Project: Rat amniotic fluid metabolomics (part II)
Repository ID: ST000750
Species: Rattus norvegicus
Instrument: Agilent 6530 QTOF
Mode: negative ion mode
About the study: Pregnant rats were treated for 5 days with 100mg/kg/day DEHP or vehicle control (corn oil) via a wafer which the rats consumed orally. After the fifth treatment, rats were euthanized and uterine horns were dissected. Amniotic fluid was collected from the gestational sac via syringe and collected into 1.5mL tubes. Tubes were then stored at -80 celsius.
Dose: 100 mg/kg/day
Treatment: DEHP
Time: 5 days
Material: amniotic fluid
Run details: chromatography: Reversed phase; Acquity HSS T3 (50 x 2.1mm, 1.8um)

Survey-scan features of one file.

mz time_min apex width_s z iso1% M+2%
291.159 18.80 1.1e3 5 - - -
187.874 18.80 1.1e3 29 - - -
229.881 18.80 8.5e2 3 - - -
349.166 18.81 2.7e3 4 1 25 -
207.932 18.81 1.3e3 6 - - -
235.922 18.82 1.2e3 4 - - -
229.873 18.82 8.5e2 3 - - -
281.863 18.83 1.2e3 20 - - -
393.229 18.84 2.2e3 4 - - -
113.989 18.85 8.9e2 26 - - -
280.622 18.86 1.6e3 43 2 31 -
417.226 18.86 1.3e3 5 - - -
257.819 18.87 1.3e3 19 - - -
207.836 18.88 2.2e3 108 - - -
217.865 18.90 1.2e3 92 - - -
203.887 18.93 9.1e2 20 - - -
627.284 18.95 2.2e3 5 1 56 -
609.324 18.95 1.8e3 5 1 44 -
175.959 18.95 1.3e3 121 - - -
599.296 18.95 1.0e3 5 - - -
281.866 18.96 8.8e2 3 - - -
464.301 18.97 1.3e3 5 1 29 -
178.959 18.98 9.9e2 4 - - -
508.875 18.98 9.7e2 46 - - -
154.983 19.00 1.2e3 5 - - -
300.902 19.01 1.2e3 47 - - -
225.067 19.01 9.1e2 5 - - -
238.076 19.04 8.7e2 18 - - -
207.933 19.05 1.4e3 10 - - -
221.842 19.05 1.2e3 21 - - -
329.848 19.05 9.1e2 14 - - -
229.876 19.05 8.9e2 21 - - -
172.867 19.06 8.9e2 43 - - -
187.873 19.07 1.0e3 6 - - -
224.062 19.07 1.7e3 41 2 25 -
387.287 19.07 1.1e3 4 1 32 -
207.934 19.07 1.1e3 9 - - -
525.343 19.07 9.4e2 5 - - -
267.849 19.08 9.1e2 11 - - -
281.864 19.08 8.7e2 16 - - -
230.954 19.09 8.4e2 5 - - -
225.067 19.11 1.1e3 23 - - -
238.931 19.12 1.1e3 40 - - -
132.942 19.13 8.4e2 11 - - -
102.956 19.14 4.0e3 772 - - -
234.912 19.14 9.0e2 27 - - -
136.861 19.14 8.8e2 28 - - -
134.864 19.15 2.0e3 25 - - -
288.618 19.15 9.3e2 46 - - -
154.989 19.16 1.2e3 6 - - -
203.887 19.16 9.7e2 5 - - -
178.963 19.16 9.4e2 3 - - -
239.073 19.16 8.4e2 5 - - -
271.836 19.17 9.7e2 17 - - -
508.872 19.17 8.8e2 24 - - -
273.171 19.19 8.8e2 4 - - -
128.951 19.20 9.7e2 37 - - -
243.889 19.20 8.8e2 35 - - -
217.868 19.21 1.1e3 5 - - -
235.859 19.22 1.1e3 76 - - -
178.967 19.22 9.1e2 4 - - -
221.844 19.22 1.1e3 44 - - -
134.892 19.24 2.4e3 25 - - -
238.076 19.26 9.3e2 14 - - -
265.852 19.27 1.6e3 47 - - -
235.923 19.27 1.0e3 31 - - -
207.929 19.29 1.1e3 9 - - -
257.820 19.31 1.3e3 9 - - -
282.096 19.31 1.3e3 4 - - -
132.940 19.31 9.4e2 9 - - -
281.864 19.31 8.4e2 5 - - -
300.902 19.32 1.5e3 48 - - -
219.845 19.32 1.4e3 4 - - -
282.100 19.32 1.3e3 5 - - -
192.928 19.34 8.8e2 21 - - -
207.933 19.35 9.3e2 3 - - -
134.892 19.36 2.4e3 11 - - -
257.818 19.37 1.3e3 9 - - -
281.867 19.37 9.4e2 6 - - -
523.325 19.38 1.1e3 4 1 37 -
128.951 19.38 1.0e3 12 - - -
134.864 19.41 2.0e3 15 - - -
187.874 19.41 1.1e3 16 - - -
211.917 19.42 1.3e3 58 - - -
280.620 19.43 1.6e3 13 - - -
329.850 19.45 9.5e2 44 - - -
215.869 19.46 1.6e3 102 - - -
145.927 19.46 1.6e3 11 - - -
235.924 19.46 8.7e2 24 - - -
269.840 19.47 1.2e3 69 - - -
215.164 19.47 1.1e3 5 - - -
306.918 19.47 8.4e2 53 - - -
279.864 19.48 1.4e3 12 - - -
178.967 19.48 1.1e3 19 - - -
184.914 19.49 9.4e2 16 - - -
136.895 19.50 9.1e2 4 - - -
136.893 19.51 1.1e3 18 - - -
128.949 19.53 1.1e3 4 - - -
271.834 19.53 9.7e2 15 - - -
243.194 19.54 1.3e3 8 - - -
154.985 19.55 1.0e3 6 - - -
542.333 19.56 9.8e2 5 - - -
995.657 19.57 1.8e3 4 1 63 56
267.850 19.57 1.0e3 43 - - -
257.820 19.59 1.4e3 22 - - -
128.953 19.62 1.0e3 12 - - -
368.891 19.62 8.7e2 15 - - -
281.124 19.62 8.5e2 19 - - -
198.932 19.66 8.4e2 12 - - -
523.328 19.67 3.2e3 4 1 36 -
279.614 19.67 8.7e2 31 - - -
513.298 19.67 1.4e3 6 1 33 -
243.196 19.67 1.4e3 8 - - -
361.203 19.67 8.6e2 12 - - -
281.864 19.68 1.1e3 26 - - -
187.875 19.68 9.6e2 18 - - -
378.921 19.72 1.5e3 5 - - -
271.835 19.72 9.3e2 17 - - -
132.943 19.72 1.2e3 17 - - -
128.950 19.73 1.1e3 4 - - -
446.904 19.73 8.6e2 33 - - -
192.928 19.74 1.0e3 35 - - -
203.885 19.75 1.2e3 32 - - -
207.933 19.76 1.1e3 19 - - -
294.885 19.77 1.3e3 15 - - -
238.930 19.79 1.0e3 5 - - -
508.874 19.79 9.2e2 24 - - -
129.973 19.80 9.8e2 17 - - -
217.867 19.80 9.2e2 6 - - -
136.861 19.81 8.6e2 16 - - -
114.934 19.82 8.6e2 7 - - -
235.858 19.82 1.3e3 33 - - -
134.864 19.83 2.1e3 19 - - -
229.180 19.83 1.2e3 14 - - -
345.169 19.84 1.8e3 6 1 30 -
407.140 19.85 1.1e3 4 - - -
243.891 19.85 9.3e2 10 - - -
234.911 19.85 8.5e2 15 - - -
290.036 19.88 1.0e3 4 - - -
171.139 19.88 9.3e2 4 - - -
134.887 19.89 3.0e3 4 - - -
604.204 19.89 2.5e3 4 1 50 83
611.289 19.89 2.2e3 5 1 44 -
624.260 19.89 1.7e3 5 1 57 -
300.065 19.89 1.4e3 3 - - -
301.098 19.89 1.3e3 4 - - -
614.234 19.89 1.3e3 6 1 47 48
368.890 19.89 1.0e3 48 - - -
591.322 19.89 9.6e2 5 - - -
369.086 19.89 9.2e2 5 - - -
692.246 19.89 8.6e2 5 - - -
542.333 19.90 1.6e3 7 1 42 -
651.486 19.90 1.1e3 5 1 59 -
640.181 19.90 1.1e3 5 - - -
642.177 19.90 9.6e2 5 1 39 -
529.349 19.90 8.8e2 4 - - -
599.379 19.91 3.6e3 2 - - -
155.000 19.91 1.2e3 6 - - -
134.892 19.92 2.9e3 5 - - -
134.864 19.92 2.6e3 5 - - -
136.893 19.93 1.5e3 21 - - -
255.824 19.95 1.4e3 4 - - -
235.924 19.97 1.0e3 26 - - -
271.835 19.97 1.0e3 37 - - -
225.064 19.97 8.5e2 22 - - -
279.867 19.98 1.6e3 79 - - -
221.843 19.98 1.1e3 87 - - -
217.865 19.99 1.1e3 31 - - -
265.853 20.00 1.4e3 11 - - -
178.963 20.00 1.0e3 29 - - -
377.270 20.01 1.3e3 17 - - -
255.822 20.02 1.5e3 11 - - -
378.915 20.02 1.4e3 3 - - -
216.935 20.04 8.8e2 3 - - -
224.062 20.07 1.7e3 63 - - -
267.850 20.07 9.9e2 12 - - -
136.889 20.08 1.2e3 8 - - -
443.169 20.08 9.6e2 4 - - -
207.928 20.08 9.1e2 12 - - -
134.864 20.09 1.9e3 5 - - -
247.169 20.09 1.8e3 5 - - -
132.942 20.09 1.4e3 33 - - -
277.147 20.10 3.2e3 4 1 25 -
154.990 20.10 1.2e3 11 - - -
293.175 20.10 1.1e3 3 - - -
234.911 20.11 9.8e2 12 - - -
119.942 20.11 8.9e2 20 - - -
275.164 20.12 2.1e3 5 - - -
779.363 20.12 1.2e3 5 1 44 -
288.621 20.13 9.6e2 8 - - -
178.957 20.13 9.4e2 6 - - -
300.902 20.14 1.2e3 28 - - -
280.622 20.15 2.0e3 52 - - -
209.836 20.16 9.6e2 5 - - -
498.289 20.17 2.1e3 14 - - -
255.822 20.17 1.1e3 7 - - -
279.614 20.17 9.9e2 10 - - -
280.122 20.19 8.6e2 6 - - -
215.869 20.20 1.7e3 47 - - -
134.886 20.21 2.5e3 6 - - -
136.894 20.21 1.3e3 7 - - -
294.885 20.21 1.1e3 41 - - -
146.934 20.22 1.6e3 83 - - -
164.838 20.22 8.6e2 4 - - -
279.869 20.24 1.4e3 9 - - -
113.988 20.24 9.5e2 6 - - -
178.960 20.24 9.4e2 12 - - -
134.864 20.25 1.9e3 5 - - -
348.948 20.26 1.5e3 6 - - -
281.123 20.26 9.5e2 9 - - -
233.862 20.27 1.6e3 121 - - -
118.928 20.27 8.8e2 18 - - -
329.848 20.27 8.7e2 5 - - -
350.944 20.27 2.1e3 6 - - -
382.206 20.27 1.2e3 5 - - -
316.953 20.27 9.8e2 3 - - -
508.873 20.27 8.4e2 24 - - -
352.940 20.29 1.1e3 3 - - -
238.930 20.29 1.1e3 21 - - -
132.939 20.30 9.3e2 4 - - -
172.868 20.32 9.9e2 33 - - -
207.837 20.32 2.2e3 172 - - -
154.986 20.32 1.3e3 11 - - -
232.915 20.33 2.2e3 142 - - -
221.841 20.33 9.3e2 5 - - -
219.847 20.34 1.4e3 48 - - -
136.891 20.34 1.4e3 11 - - -
269.840 20.34 1.3e3 21 - - -
483.254 20.35 1.0e3 4 - - -
265.852 20.37 1.3e3 33 - - -
238.078 20.37 1.0e3 11 - - -
92.928 20.37 1.1e3 19 - - -
288.618 20.37 9.5e2 31 - - -
146.931 20.38 1.2e3 6 - - -
129.973 20.39 1.2e3 46 - - -
207.932 20.39 8.4e2 3 - - -
265.855 20.40 1.1e3 8 - - -
215.872 20.41 1.3e3 10 - - -
528.177 20.42 1.1e3 5 1 36 -
154.990 20.42 1.0e3 4 - - -
267.850 20.42 9.5e2 16 - - -
225.067 20.44 9.6e2 24 - - -
110.976 20.45 2.4e3 261 - - -
407.280 20.46 2.2e3 5 1 30 -
269.839 20.46 1.4e3 15 - - -
203.886 20.47 1.1e3 40 - - -
207.931 20.47 9.0e2 7 - - -
280.622 20.48 1.7e3 78 - - -
300.902 20.48 1.2e3 25 - - -
361.204 20.48 9.6e2 5 - - -
329.848 20.48 9.4e2 8 - - -
235.858 20.49 1.2e3 33 - - -
361.200 20.51 9.3e2 7 - - -
219.845 20.52 1.5e3 5 - - -
243.197 20.53 1.5e3 23 - - -
215.869 20.53 1.4e3 16 - - -
187.874 20.54 1.3e3 24 - - -
136.862 20.54 8.9e2 4 - - -
178.960 20.55 9.0e2 13 - - -
217.867 20.55 8.7e2 8 - - -
217.865 20.57 1.0e3 4 - - -
361.203 20.58 1.1e3 7 - - -
175.958 20.59 1.3e3 95 - - -
368.891 20.59 8.9e2 5 - - -
281.863 20.60 1.2e3 15 - - -
267.850 20.60 9.6e2 11 - - -
132.944 20.62 1.3e3 3 - - -
431.244 20.63 1.2e3 11 - - -
368.887 20.64 1.0e3 3 - - -
203.888 20.65 9.2e2 3 - - -
271.835 20.66 1.1e3 15 - - -
329.850 20.67 9.7e2 16 - - -
146.932 20.68 1.5e3 29 - - -
238.931 20.69 1.3e3 93 - - -
265.853 20.70 1.2e3 37 - - -
293.179 20.70 9.2e2 16 - - -
234.912 20.72 9.9e2 33 - - -
203.884 20.72 8.8e2 4 - - -
125.873 20.74 1.0e3 9 - - -
315.253 20.77 1.2e3 5 - - -
136.862 20.77 8.6e2 4 - - -
269.840 20.79 1.3e3 38 - - -
431.244 20.79 1.1e3 4 - - -
184.914 20.82 8.9e2 24 - - -
178.957 20.82 8.6e2 6 - - -
134.889 20.82 3.2e3 6 - - -
205.840 20.84 2.9e3 112 - - -
368.890 20.84 1.1e3 58 - - -
166.924 20.85 2.2e3 487 - - -
232.915 20.86 2.2e3 36 - - -
207.930 20.86 1.0e3 12 - - -
255.823 20.87 1.1e3 5 - - -
154.991 20.88 1.1e3 5 - - -
119.943 20.88 9.2e2 5 - - -
399.251 20.89 1.9e3 4 1 26 -
154.985 20.89 1.1e3 3 - - -
306.919 20.89 8.7e2 20 - - -
152.978 20.91 8.5e2 6 - - -
238.078 20.92 8.8e2 7 - - -
134.864 20.93 2.1e3 39 - - -
217.866 20.93 9.8e2 20 - - -
129.972 20.94 9.5e2 33 - - -
267.849 20.97 1.1e3 28 - - -
255.822 20.97 1.2e3 47 - - -
243.195 20.97 1.2e3 22 - - -
178.960 20.99 8.9e2 16 - - -
215.870 21.00 1.7e3 27 - - -
154.988 21.00 1.1e3 5 - - -
184.912 21.00 9.6e2 6 - - -
184.915 21.02 8.8e2 10 - - -
132.942 21.03 2.0e3 37 - - -
376.226 21.03 1.4e3 10 - - -
217.865 21.04 1.1e3 7 - - -
329.849 21.04 9.7e2 22 - - -
243.890 21.05 1.1e3 38 - - -
281.126 21.07 9.4e2 16 - - -
281.863 21.07 1.2e3 34 - - -
134.888 21.08 3.0e3 4 - - -
391.278 21.10 9.7e2 8 - - -
288.620 21.10 8.4e2 6 - - -
154.993 21.11 1.1e3 4 - - -
187.874 21.11 9.1e2 20 - - -
135.899 21.12 1.1e3 31 - - -
159.945 21.13 9.9e2 20 - - -
238.079 21.13 9.7e2 8 - - -
482.875 21.14 9.1e2 83 - - -
246.887 21.14 8.7e2 22 - - -
269.212 21.15 2.6e3 8 1 17 -
165.895 21.15 1.1e3 44 - - -
271.835 21.15 1.0e3 11 - - -
310.930 21.16 3.0e3 754 - - -
224.060 21.17 1.2e3 15 - - -
315.254 21.19 2.9e3 4 1 25 -
154.997 21.19 1.3e3 8 - - -
215.872 21.19 1.2e3 2 - - -
316.947 21.19 8.9e2 32 - - -
219.847 21.20 1.5e3 32 - - -
414.889 21.20 8.8e2 19 - - -
285.206 21.20 8.7e2 4 - - -
136.891 21.21 1.7e3 11 - - -
288.619 21.23 8.5e2 6 - - -
415.320 21.27 9.1e2 4 - - -
154.995 21.27 1.2e3 13 - - -
217.864 21.27 1.0e3 13 - - -
215.869 21.28 1.2e3 5 - - -
288.621 21.28 9.2e2 7 - - -
281.124 21.29 9.2e2 7 - - -
280.124 21.29 8.5e2 15 - - -
304.914 21.31 3.1e3 398 - - -
512.302 21.32 2.0e3 4 1 24 -
257.820 21.34 1.1e3 24 - - -
316.950 21.34 8.7e2 3 - - -
118.928 21.35 1.3e3 32 - - -
339.214 21.37 1.0e3 6 - - -
401.184 21.37 8.5e2 3 - - -
267.147 21.41 1.8e3 15 - - -
281.127 21.42 8.5e2 4 - - -
233.862 21.43 1.9e3 92 - - -
217.866 21.43 1.0e3 32 - - -
265.851 21.43 9.3e2 4 - - -
134.864 21.43 1.9e3 4 - - -
333.137 21.43 1.5e3 17 - - -
269.840 21.45 1.2e3 18 - - -
316.945 21.45 9.2e2 13 - - -
266.151 21.47 3.1e3 22 - - -
215.870 21.48 1.4e3 13 - - -
445.259 21.48 1.2e3 4 - - -
276.161 21.48 1.1e3 4 - - -
269.212 21.49 2.6e3 4 - - -
232.915 21.49 2.1e3 46 - - -
234.909 21.49 8.6e2 4 - - -
135.899 21.50 1.1e3 21 - - -
446.906 21.50 9.3e2 33 - - -
225.065 21.50 8.5e2 32 - - -
243.196 21.51 1.8e3 4 - - -
281.862 21.51 9.7e2 6 - - -
295.229 21.52 1.3e3 4 - - -
279.614 21.53 8.7e2 12 - - -
372.901 21.53 1.7e3 278 - - -
267.151 21.54 1.3e3 6 - - -
217.951 21.56 9.5e2 17 - - -
221.843 21.56 9.0e2 14 - - -
300.902 21.57 1.3e3 55 - - -
257.211 21.57 1.2e3 47 - - -
502.270 21.58 2.3e3 4 1 32 43
580.286 21.58 1.3e3 4 - - -
215.874 21.58 1.1e3 5 - - -
265.859 21.58 1.0e3 5 - - -
269.839 21.58 1.1e3 7 - - -
118.927 21.60 1.3e3 14 - - -
272.230 21.61 1.7e3 4 - - -
215.868 21.61 1.5e3 4 - - -
172.868 21.62 9.4e2 18 - - -
437.290 21.63 9.8e2 3 - - -
146.929 21.63 2.1e3 55 - - -
299.154 21.63 1.1e3 6 - - -
178.952 21.64 8.5e2 27 - - -
277.151 21.65 1.3e3 4 - - -
538.314 21.66 2.9e3 4 - - -
379.270 21.66 1.1e3 16 - - -
